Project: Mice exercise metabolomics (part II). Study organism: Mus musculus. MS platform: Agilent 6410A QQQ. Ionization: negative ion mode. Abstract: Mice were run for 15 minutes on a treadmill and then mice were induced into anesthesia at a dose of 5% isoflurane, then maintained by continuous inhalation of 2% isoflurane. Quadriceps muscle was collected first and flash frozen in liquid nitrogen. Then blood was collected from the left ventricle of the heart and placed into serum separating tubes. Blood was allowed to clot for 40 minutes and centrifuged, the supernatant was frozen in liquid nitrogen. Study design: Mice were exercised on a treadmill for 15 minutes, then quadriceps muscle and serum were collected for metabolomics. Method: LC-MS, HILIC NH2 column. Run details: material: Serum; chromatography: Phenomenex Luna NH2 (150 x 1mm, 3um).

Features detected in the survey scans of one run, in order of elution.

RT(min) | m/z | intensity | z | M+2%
12.67 | 234.921 | 1.5e3 | - | -
12.67 | 487.277 | 1.2e3 | 1 | 63
12.67 | 627.412 | 9.4e2 | - | -
12.67 | 195.045 | 9.1e2 | - | -
12.67 | 168.837 | 8.0e2 | - | -
12.68 | 193.056 | 8.2e2 | - | -
12.70 | 287.053 | 9.8e2 | - | -
12.70 | 227.203 | 9.1e2 | - | -
12.73 | 234.923 | 1.5e3 | - | -
12.75 | 170.834 | 1.0e3 | - | -
12.78 | 327.020 | 1.3e3 | - | -
12.80 | 261.058 | 2.5e3 | - | -
12.82 | 283.263 | 2.4e3 | 1 | -
12.82 | 172.833 | 1.3e3 | - | -
12.82 | 250.980 | 1.1e3 | - | -
12.82 | 176.985 | 8.3e2 | - | -
12.83 | 193.054 | 1.1e3 | - | -
12.85 | 487.285 | 1.4e3 | - | -
12.87 | 345.091 | 1.9e3 | 1 | -
12.87 | 258.922 | 1.3e3 | - | -
12.88 | 137.037 | 3.2e3 | - | -
12.88 | 162.840 | 2.4e3 | - | -
12.90 | 274.053 | 2.7e3 | - | -
12.90 | 160.843 | 2.3e3 | - | -
12.92 | 276.049 | 1.2e3 | - | -
12.92 | 341.031 | 8.3e2 | - | -
12.95 | 288.069 | 9.4e2 | - | -
12.97 | 357.105 | 3.7e3 | - | -
12.97 | 132.870 | 8.5e2 | - | -
12.98 | 176.047 | 1.2e3 | - | -
12.98 | 115.077 | 1.0e3 | - | -
13.00 | 288.911 | 2.7e3 | - | -
13.00 | 136.893 | 1.5e3 | - | -
13.00 | 209.935 | 1.2e3 | - | -
13.00 | 143.109 | 1.2e3 | - | -
13.00 | 161.843 | 9.3e2 | - | -
13.00 | 285.101 | 9.1e2 | - | -
13.00 | 136.938 | 8.8e2 | - | -
13.02 | 283.267 | 2.4e3 | 1 | -
13.02 | 967.003 | 2.3e3 | - | -
13.02 | 170.834 | 1.1e3 | - | -
13.05 | 233.925 | 1.4e3 | - | -
13.08 | 487.282 | 1.5e3 | - | -
13.08 | 124.008 | 9.0e2 | - | -
13.08 | 164.838 | 8.4e2 | - | -
13.08 | 388.135 | 8.0e2 | - | -
13.10 | 171.140 | 9.8e2 | - | -
13.10 | 195.034 | 9.6e2 | - | -
13.10 | 292.894 | 8.3e2 | - | -
13.12 | 331.105 | 1.3e3 | - | -
13.12 | 327.020 | 9.7e2 | - | -
13.12 | 489.274 | 8.5e2 | - | -
13.13 | 263.052 | 9.9e2 | - | -
13.20 | 169.988 | 1.5e3 | - | -
13.20 | 239.113 | 1.0e3 | - | -
13.20 | 227.946 | 9.7e2 | - | -
13.22 | 115.005 | 3.7e3 | - | -
13.22 | 154.014 | 3.1e3 | - | -
13.22 | 287.050 | 2.7e3 | - | -
13.22 | 88.043 | 2.5e3 | - | -
13.22 | 191.987 | 1.8e3 | - | -
13.22 | 114.021 | 1.4e3 | - | -
13.23 | 134.896 | 2.9e3 | - | -
13.23 | 256.238 | 1.1e3 | - | -
13.25 | 285.101 | 8.5e2 | - | -
13.25 | 263.052 | 8.4e2 | - | -
13.27 | 199.808 | 1.7e3 | - | -
13.28 | 880.023 | 8.1e2 | - | -
13.30 | 301.069 | 1.2e3 | - | -
13.30 | 194.909 | 1.0e3 | - | -
13.30 | 339.032 | 9.7e2 | - | -
13.30 | 258.926 | 8.7e2 | - | -
13.32 | 317.043 | 1.3e3 | - | -
13.35 | 241.964 | 3.7e3 | - | -
13.35 | 225.988 | 2.0e3 | - | -
13.35 | 124.015 | 1.2e3 | - | -
13.35 | 115.079 | 1.0e3 | - | -
13.35 | 332.064 | 8.4e2 | - | -
13.37 | 219.980 | 3.6e3 | - | -
13.37 | 353.038 | 3.6e3 | 1 | -
13.37 | 102.058 | 2.9e3 | - | -
13.37 | 369.010 | 2.2e3 | - | -
13.37 | 221.978 | 1.7e3 | - | -
13.37 | 337.065 | 1.4e3 | - | -
13.37 | 375.019 | 1.3e3 | - | -
13.37 | 243.959 | 1.3e3 | - | -
13.37 | 359.045 | 8.2e2 | - | -
13.38 | 390.996 | 1.1e3 | - | -
13.40 | 116.965 | 9.3e2 | - | -
13.40 | 259.932 | 9.0e2 | - | -
13.42 | 523.077 | 1.8e3 | - | -
13.42 | 257.935 | 1.6e3 | - | -
13.43 | 487.101 | 1.5e3 | - | -
13.43 | 428.026 | 9.4e2 | - | -
13.43 | 285.106 | 8.6e2 | - | -
13.47 | 250.982 | 1.0e3 | - | -
13.47 | 250.038 | 9.3e2 | - | -
13.48 | 193.059 | 8.4e2 | - | -
13.50 | 286.913 | 2.5e3 | - | -
13.50 | 330.081 | 9.8e2 | - | -
13.50 | 263.054 | 9.4e2 | - | -
13.50 | 124.008 | 8.2e2 | - | -
13.53 | 176.046 | 1.1e3 | - | -
13.53 | 285.101 | 8.6e2 | - | -
13.53 | 529.291 | 8.5e2 | - | -
13.55 | 736.033 | 2.7e3 | 1 | 56
13.55 | 578.015 | 2.6e3 | 1 | -
13.55 | 720.060 | 2.0e3 | 1 | 58
13.55 | 160.062 | 1.7e3 | - | -
13.55 | 339.034 | 1.5e3 | - | -
13.55 | 698.079 | 1.1e3 | - | -
13.55 | 562.035 | 9.3e2 | - | -
13.57 | 576.029 | 2.2e3 | 1 | -
13.57 | 171.138 | 1.0e3 | - | -
13.57 | 388.132 | 9.6e2 | - | -
13.57 | 503.278 | 9.2e2 | - | -
13.57 | 239.117 | 8.3e2 | - | -
13.58 | 283.264 | 2.1e3 | - | -
13.58 | 487.283 | 1.9e3 | - | -
13.62 | 331.103 | 1.3e3 | - | -
13.62 | 515.285 | 8.7e2 | - | -
13.63 | 176.044 | 8.9e2 | - | -
13.67 | 327.018 | 1.0e3 | - | -
13.67 | 170.834 | 8.6e2 | - | -
13.67 | 329.091 | 8.4e2 | - | -
13.68 | 195.812 | 3.6e3 | - | -
13.68 | 316.064 | 8.8e2 | - | -
13.68 | 330.083 | 8.1e2 | - | -
13.75 | 274.054 | 2.4e3 | - | -
13.75 | 470.258 | 1.1e3 | - | -
13.75 | 388.134 | 8.4e2 | - | -
13.78 | 325.020 | 2.3e3 | - | -
13.80 | 276.050 | 8.5e2 | - | -
13.82 | 623.350 | 2.0e3 | 1 | -
13.82 | 339.035 | 1.7e3 | - | -
13.82 | 331.109 | 1.2e3 | - | -
13.82 | 116.966 | 1.1e3 | - | -
13.82 | 513.296 | 9.3e2 | - | -
13.87 | 220.888 | 1.3e3 | - | -
13.87 | 489.284 | 9.0e2 | - | -
13.88 | 116.963 | 9.8e2 | - | -
13.88 | 258.924 | 8.8e2 | - | -
13.90 | 263.051 | 9.9e2 | - | -
13.92 | 261.056 | 1.6e3 | - | -
13.92 | 444.242 | 9.1e2 | - | -
13.95 | 164.837 | 8.7e2 | - | -
13.98 | 134.899 | 2.1e3 | - | -
13.98 | 210.928 | 1.3e3 | - | -
13.98 | 256.240 | 1.0e3 | - | -
14.00 | 276.052 | 9.5e2 | - | -
14.02 | 232.924 | 1.9e3 | - | -
14.02 | 248.044 | 1.3e3 | - | -
14.03 | 806.989 | 9.1e2 | - | -
14.08 | 218.039 | 1.1e3 | - | -
14.08 | 230.849 | 9.6e2 | - | -
14.10 | 134.928 | 1.3e3 | - | -
14.10 | 242.083 | 1.0e3 | - | -
14.10 | 136.894 | 9.7e2 | - | -
14.10 | 489.278 | 9.2e2 | - | -
14.10 | 294.821 | 8.4e2 | - | -
14.12 | 60.995 | 1.4e3 | - | -
14.12 | 341.033 | 8.3e2 | - | -
14.13 | 168.044 | 2.5e3 | - | -
14.13 | 112.897 | 9.3e2 | - | -
14.13 | 235.180 | 8.1e2 | - | -
14.15 | 176.048 | 1.2e3 | - | -
14.17 | 138.943 | 1.8e3 | - | -
14.17 | 643.323 | 8.9e2 | 1 | -
14.17 | 136.937 | 8.0e2 | - | -
14.18 | 595.320 | 3.7e3 | - | -
14.18 | 154.947 | 2.3e3 | - | -
14.18 | 225.100 | 1.5e3 | - | -
14.18 | 210.931 | 9.1e2 | - | -
14.20 | 286.912 | 1.1e3 | - | -
14.22 | 419.064 | 8.7e2 | - | -
14.23 | 207.074 | 3.9e3 | - | -
14.23 | 248.977 | 3.7e3 | - | -
14.23 | 176.049 | 1.0e3 | - | -
14.23 | 250.984 | 9.3e2 | - | -
14.25 | 197.810 | 2.9e3 | - | -
14.25 | 596.321 | 1.0e3 | - | -
14.25 | 114.927 | 1.0e3 | - | -
14.27 | 115.078 | 1.0e3 | - | -
14.27 | 285.105 | 9.3e2 | - | -
14.27 | 619.321 | 8.0e2 | - | -
14.28 | 261.058 | 1.6e3 | - | -
14.28 | 124.008 | 1.1e3 | - | -
14.28 | 294.821 | 1.1e3 | - | -
14.28 | 143.110 | 1.0e3 | - | -
14.30 | 327.021 | 8.7e2 | - | -
14.32 | 232.924 | 1.7e3 | - | -
14.35 | 246.817 | 8.1e2 | - | -
14.37 | 256.237 | 1.1e3 | - | -
14.38 | 160.843 | 1.8e3 | - | -
14.40 | 92.931 | 8.3e2 | - | -
14.42 | 192.957 | 8.3e2 | - | -
14.43 | 997.014 | 1.3e3 | - | -
14.45 | 154.943 | 2.6e3 | - | -
14.48 | 196.924 | 1.1e3 | - | -
14.48 | 285.101 | 8.3e2 | - | -
